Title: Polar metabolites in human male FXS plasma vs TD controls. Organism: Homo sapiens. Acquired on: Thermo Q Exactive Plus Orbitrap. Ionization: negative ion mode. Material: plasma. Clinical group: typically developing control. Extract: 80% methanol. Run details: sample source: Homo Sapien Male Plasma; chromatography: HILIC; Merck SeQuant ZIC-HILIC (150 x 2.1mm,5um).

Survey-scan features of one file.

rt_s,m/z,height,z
8,134.046,5.8e6,-
9,91.029,1.6e6,-
12,134.046,5.9e6,-
14,94.979,9.0e6,1
24,94.979,9.3e6,-
27,134.046,5.3e6,-
31,91.029,1.4e6,1
31,134.035,9.4e5,-
34,134.046,5.5e6,-
37,94.979,8.9e6,1
56,94.979,9.3e6,-
56,134.046,5.4e6,-
60,94.979,9.3e6,-
63,134.046,5.3e6,-
66,131.035,9.8e5,-
82,94.979,8.9e6,-
82,134.046,5.2e6,-
87,106.040,8.2e6,-
87,134.046,5.3e6,-
87,91.029,1.1e6,-
92,75.007,9.2e5,-
97,94.979,9.5e6,-
97,106.040,9.2e6,-
97,154.946,1.8e6,-
99,91.029,1.3e6,1
106,465.305,1.2e6,1
107,106.040,1.3e7,-
107,91.029,1.9e6,-
107,131.035,1.5e6,-
109,278.225,7.3e6,2
109,557.458,6.4e6,1
109,293.180,2.8e6,1
109,559.475,1.7e6,1
109,288.239,1.7e6,2
109,264.210,1.1e6,2
109,473.283,1.1e7,1
109,265.148,9.8e6,1
109,311.169,8.4e6,1
109,325.184,8.0e6,1
109,286.223,4.9e6,2
109,287.231,4.4e6,2
109,339.200,3.1e6,1
109,577.485,1.5e6,1
109,274.223,1.2e6,2
109,529.427,9.4e5,1
110,250.194,1.6e6,2
111,296.236,1.0e7,2
111,573.453,4.7e6,1
111,297.244,4.6e6,2
111,295.228,4.2e6,-
111,297.153,3.7e6,1
111,501.396,1.5e6,1
111,260.207,1.0e6,2
112,575.469,4.3e6,1
112,236.178,1.5e6,2
112,327.233,1.1e6,1
112,251.202,9.7e5,2
112,283.264,2.2e7,1
112,269.213,2.0e6,2
112,223.170,1.7e6,2
112,435.348,1.7e6,-
112,303.233,1.3e6,-
112,245.183,1.2e6,2
113,281.249,4.6e7,1
113,279.233,3.4e7,1
113,593.479,1.2e7,1
113,277.217,6.4e6,-
113,595.495,4.4e6,1
113,222.162,4.0e6,2
113,268.205,3.9e6,2
113,233.183,2.6e6,2
113,259.199,2.1e6,2
113,295.730,1.6e6,-
113,246.191,1.5e6,2
113,521.422,1.5e6,-
113,244.176,1.2e6,-
113,269.249,1.2e6,1
113,549.453,1.1e6,1
113,224.178,9.2e5,2
113,255.233,4.6e7,1
113,367.159,1.9e7,1
113,591.464,4.4e6,1
113,517.390,2.7e6,1
113,539.433,2.6e6,1
113,493.391,2.3e6,1
113,491.375,2.1e6,-
113,473.364,1.9e6,1
113,449.364,1.4e6,-
113,495.407,1.1e6,1
115,369.174,9.4e6,1
115,445.333,4.0e6,1
115,519.406,2.8e6,1
115,842.557,1.9e6,1
115,537.417,5.8e6,1
115,253.217,5.5e6,1
115,467.375,4.0e6,1
115,465.359,2.9e6,1
115,447.349,2.3e6,1
115,509.385,1.4e6,1
115,483.370,1.2e6,1
115,671.467,1.0e6,1
116,227.201,5.3e6,1
116,818.557,3.7e6,1
116,248.080,3.6e6,2
116,463.344,2.9e6,1
116,258.191,1.9e6,-
116,489.359,1.8e6,1
116,535.401,1.6e6,1
116,231.168,1.5e6,2
116,397.206,1.2e6,1
116,844.571,1.0e6,1
116,461.328,9.3e5,1
116,241.217,1.9e6,1
116,232.175,1.6e6,2
116,437.328,1.4e6,-
116,267.197,1.1e6,2
118,238.077,2.4e6,2
118,374.245,2.3e6,1
118,254.623,1.8e6,2
118,391.286,1.3e6,-
118,236.096,1.2e6,1
119,199.170,2.0e6,1
120,481.281,1.3e6,1
120,481.354,1.1e6,1
123,185.118,1.0e6,-
123,255.631,1.1e6,2
126,157.122,1.8e6,1
127,524.279,1.7e6,-
128,500.279,2.4e6,1
129,584.358,6.1e6,1
129,604.326,2.5e6,1
129,478.295,1.6e6,1
129,225.069,1.6e6,2
129,224.062,1.9e7,2
129,476.279,4.3e6,1
129,437.268,2.5e6,1
129,225.059,1.6e6,2
129,239.002,1.1e6,1
130,582.342,5.2e6,1
130,143.107,2.3e6,1
130,452.279,1.3e6,1
130,480.310,1.2e6,1
130,459.252,1.1e6,1
132,556.326,2.8e7,1
132,580.326,1.3e7,1
132,409.236,1.2e7,1
132,433.236,5.0e6,1
132,435.252,4.1e6,1
132,494.326,1.7e6,1
134,134.046,5.1e6,-
134,187.006,2.1e6,-
134,311.223,1.1e6,1
135,554.311,1.1e6,-
136,153.018,1.4e6,-
136,204.981,1.1e6,-
137,246.075,1.2e6,2
139,448.307,8.5e6,1
139,229.036,1.2e6,2
140,134.046,5.2e6,-
142,107.035,7.0e6,-
142,83.024,4.2e6,1
142,145.051,2.6e6,1
142,91.029,1.8e6,-
142,120.056,1.3e6,-
142,131.035,1.2e6,-
142,148.051,1.2e6,-
142,82.040,9.3e5,-
142,122.035,9.3e5,-
143,263.628,2.3e6,2
143,237.124,1.3e6,-
144,129.055,3.2e7,1
144,112.984,1.8e6,-
144,285.126,9.3e5,1
145,267.124,2.9e6,1
146,213.963,1.4e6,1
146,115.075,1.3e6,-
146,464.302,1.2e6,1
147,134.046,5.6e6,-
149,93.033,1.5e6,-
149,131.035,9.3e5,-
150,172.991,2.5e7,1
150,116.906,2.0e7,1
150,120.900,6.6e6,-
150,160.896,5.7e6,1
150,83.024,2.1e6,-
150,164.890,2.0e6,-
152,135.044,1.0e6,1
156,131.035,1.7e6,-
156,91.029,1.6e6,-
156,180.033,1.2e6,1
157,134.046,6.3e6,-
159,161.986,1.8e7,1
159,82.028,1.6e6,-
163,134.046,5.8e6,-
163,91.021,4.3e6,-
169,106.040,1.1e7,-
169,115.039,2.0e6,1
169,91.029,1.3e6,1
169,131.035,9.4e5,-
170,188.986,2.9e6,1
177,131.035,1.2e6,1
179,106.040,1.2e7,-
179,91.029,1.4e6,-
182,178.050,8.7e6,1
183,192.981,1.0e6,-
185,106.040,1.4e7,-
185,83.024,3.5e6,1
185,91.029,1.7e6,-
185,121.051,1.4e6,-
185,131.035,1.3e6,-
185,133.051,1.1e6,1
187,135.011,2.4e6,1
189,94.979,8.6e6,-
192,126.935,9.4e6,-
192,128.932,6.4e6,1
192,82.945,3.5e6,-
192,84.942,2.4e6,-
195,117.055,4.0e6,1
196,134.046,5.3e6,-
196,128.034,9.2e5,-
197,182.012,2.3e6,1
197,131.035,9.4e5,-
208,107.035,7.8e6,-
208,132.056,3.6e6,1
208,145.051,3.2e6,1
208,91.029,2.0e6,-
208,131.035,1.7e6,-
208,121.051,1.6e6,1
208,157.051,1.5e6,1
208,120.056,1.4e6,1
208,171.067,1.4e6,1
208,134.035,1.3e6,-
208,148.051,1.3e6,1
208,130.040,1.3e6,-
208,136.051,1.2e6,-
208,133.051,1.2e6,-
208,105.045,1.1e6,1
208,159.067,9.9e5,1
208,150.066,9.4e5,-
209,83.024,3.9e6,1
209,109.039,3.2e6,1
209,92.024,1.3e6,-
209,82.040,9.5e5,-
215,94.979,9.7e6,-
215,239.092,4.5e6,1
218,137.035,2.5e6,1
222,131.035,1.1e6,-
228,106.040,1.4e7,-
228,91.029,1.8e6,1
228,131.035,1.4e6,-
229,212.002,3.6e6,1
233,204.066,2.0e6,1
241,91.029,1.1e6,-
245,131.035,1.6e6,-
246,94.979,1.1e7,-
248,134.046,5.1e6,-
249,103.039,3.5e6,-
251,94.979,1.1e7,-
251,154.946,2.2e6,-
252,134.046,5.2e6,-
254,87.007,3.5e6,-
256,92.974,1.2e6,-
258,106.040,9.5e6,-
259,110.975,1.8e6,-
259,91.029,1.6e6,-
265,94.979,1.1e7,-
265,91.029,1.4e6,-
265,131.035,1.3e6,-
266,222.992,2.5e6,1
268,106.040,1.1e7,-
268,154.946,2.2e6,-
271,134.046,4.9e6,-
274,84.950,1.3e6,-
275,82.953,4.0e6,-
278,128.034,1.2e6,-
279,112.050,1.1e7,1
281,106.040,1.3e7,-
281,118.040,1.4e6,1
281,121.051,1.4e6,-
281,148.051,1.0e6,1
282,91.029,1.7e6,1
282,131.035,1.6e6,1
284,181.050,2.7e6,1
286,94.979,1.3e7,-
286,134.046,5.2e6,-
288,243.062,1.4e6,1
288,111.019,1.4e6,1
289,164.071,1.5e7,1
291,134.046,5.0e6,-
292,338.037,1.2e6,1
295,94.979,1.5e7,-
295,134.046,5.2e6,-
304,89.023,5.8e7,1
304,160.061,1.0e6,-
305,76.969,4.8e6,-
305,109.039,2.6e6,-
305,131.035,1.6e6,-
305,133.051,1.2e6,-
305,135.030,9.6e5,-
306,94.979,1.6e7,-
307,232.925,1.8e6,-
308,172.957,8.4e6,-
308,134.046,5.2e6,-
308,154.946,3.5e6,-
309,89.023,9.3e7,1
309,90.026,3.2e6,-
309,187.041,1.7e6,1
309,131.035,9.4e5,-
309,95.979,9.2e5,-
315,106.040,1.6e7,-
315,83.024,3.9e6,1
315,145.051,3.8e6,1
315,109.040,3.8e6,-
315,91.029,2.1e6,1
315,131.035,1.9e6,-
315,121.051,1.6e6,-
315,148.051,1.6e6,1
315,82.028,1.5e6,-
315,122.035,1.3e6,-
315,105.045,1.3e6,-
315,133.051,1.3e6,-
315,103.039,1.1e6,-
315,81.044,9.9e5,-
315,90.008,9.6e5,-
315,82.040,9.6e5,-
315,124.051,9.6e5,-
315,128.034,9.6e5,-
315,147.067,9.0e5,-
319,130.086,2.7e7,1
321,89.023,4.3e7,-
321,146.965,2.2e6,-
322,109.039,2.4e6,-
322,131.035,1.0e6,-
324,120.056,1.1e6,-
325,94.979,1.5e7,-
328,131.035,1.5e6,-
334,83.024,2.9e6,-
334,109.040,2.7e6,-
334,131.035,1.0e6,-
334,237.091,3.2e6,1
335,151.006,1.3e6,1
335,126.904,9.4e5,-
336,128.034,2.8e7,1
336,131.034,9.4e5,-
338,94.979,1.9e7,-
338,302.001,2.3e6,-
338,148.043,9.4e5,-
339,126.904,1.0e6,-
341,89.023,6.7e6,-
341,131.090,1.4e6,-
345,129.038,9.8e5,-
345,322.009,1.0e6,-
346,148.043,4.6e6,-
346,131.035,9.0e5,-
348,203.082,1.3e7,1
348,134.046,5.5e6,-
348,95.979,1.1e6,-
348,377.048,1.7e6,1
351,133.013,1.1e6,-
351,144.029,9.5e5,1
355,91.029,1.1e6,-
356,146.045,2.4e6,1
356,109.039,2.4e6,-
356,148.051,1.2e6,1
358,124.990,5.6e6,1
358,137.035,9.9e5,1
359,76.969,6.1e6,-
359,255.088,2.1e6,1
361,154.946,4.6e6,-
361,189.040,3.1e6,1
362,107.035,8.3e6,-
362,109.039,2.3e6,-
362,131.035,2.1e6,1
362,118.040,1.8e6,-
362,121.051,1.7e6,-
362,130.040,1.4e6,-
362,120.056,1.4e6,-
362,133.051,1.2e6,-
362,159.067,1.1e6,-
362,90.008,1.1e6,-
365,133.013,1.1e6,-
366,155.045,1.0e6,-
368,132.056,2.5e6,-
368,91.029,1.3e6,-
369,163.060,3.5e7,1
369,134.046,5.8e6,-
369,223.028,2.3e6,1
369,113.023,1.5e6,-
369,118.040,1.0e6,-
369,327.130,1.7e6,1
371,94.979,2.1e7,-
371,101.023,1.8e6,1
371,95.979,1.1e6,-
371,311.169,9.0e5,1
372,243.062,4.7e6,1
374,109.039,1.7e6,-
375,94.979,2.3e7,-
375,91.029,9.5e5,-
378,76.969,6.4e6,-
378,129.018,1.7e6,1
